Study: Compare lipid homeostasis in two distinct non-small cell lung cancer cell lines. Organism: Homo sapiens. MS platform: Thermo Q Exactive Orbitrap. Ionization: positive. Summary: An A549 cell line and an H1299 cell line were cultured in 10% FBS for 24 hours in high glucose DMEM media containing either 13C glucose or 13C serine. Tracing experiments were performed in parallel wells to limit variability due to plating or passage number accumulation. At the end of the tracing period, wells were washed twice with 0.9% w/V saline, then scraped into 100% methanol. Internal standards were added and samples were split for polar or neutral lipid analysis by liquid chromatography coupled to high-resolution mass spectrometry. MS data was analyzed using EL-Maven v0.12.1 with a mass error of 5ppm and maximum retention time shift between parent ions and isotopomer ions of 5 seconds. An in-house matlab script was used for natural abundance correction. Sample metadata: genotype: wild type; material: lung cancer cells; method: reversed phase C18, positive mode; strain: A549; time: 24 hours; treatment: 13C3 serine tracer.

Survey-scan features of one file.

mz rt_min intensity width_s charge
393.0855 5.64 2.1e5 5 -
840.5680 5.66 3.4e5 6 1
482.3681 5.66 2.1e5 6 -
288.1987 5.67 2.3e5 7 -
440.3576 5.69 6.1e5 10 1
796.5414 5.69 5.4e5 6 1
691.3044 5.70 1.5e6 6 1
335.1646 5.70 9.9e5 7 1
669.3225 5.70 7.7e5 6 1
439.1496 5.70 4.6e5 7 1
811.2543 5.70 4.3e5 6 1
397.1389 5.70 2.7e5 9 1
1025.4631 5.70 2.6e5 5 1
699.2632 5.70 2.3e5 7 1
477.0959 5.72 8.7e5 7 1
415.1051 5.72 4.2e5 9 1
323.2553 5.72 3.3e5 11 -
833.2360 5.72 2.0e5 7 1
752.5152 5.73 8.0e5 6 1
499.0777 5.73 4.5e5 9 -
324.2527 5.74 1.3e6 6 1
525.1799 5.74 1.1e6 5 1
343.1535 5.74 1.0e6 6 1
346.2347 5.74 9.3e5 6 1
547.1617 5.74 3.4e5 5 1
368.2164 5.74 2.0e5 5 -
396.3315 5.75 2.7e5 9 1
708.4889 5.76 1.1e6 6 1
326.2087 5.76 2.6e5 6 1
269.2472 5.77 5.6e5 6 1
440.2670 5.78 4.1e5 5 1
445.2225 5.78 4.1e5 5 1
299.2576 5.78 2.5e5 23 1
467.2044 5.79 3.3e5 5 1
568.3870 5.80 2.2e5 6 2
664.4629 5.81 1.2e6 6 1
335.2787 5.83 2.6e5 9 1
546.3742 5.83 2.3e5 5 2
353.3160 5.84 6.6e5 5 1
393.3085 5.84 4.3e5 5 1
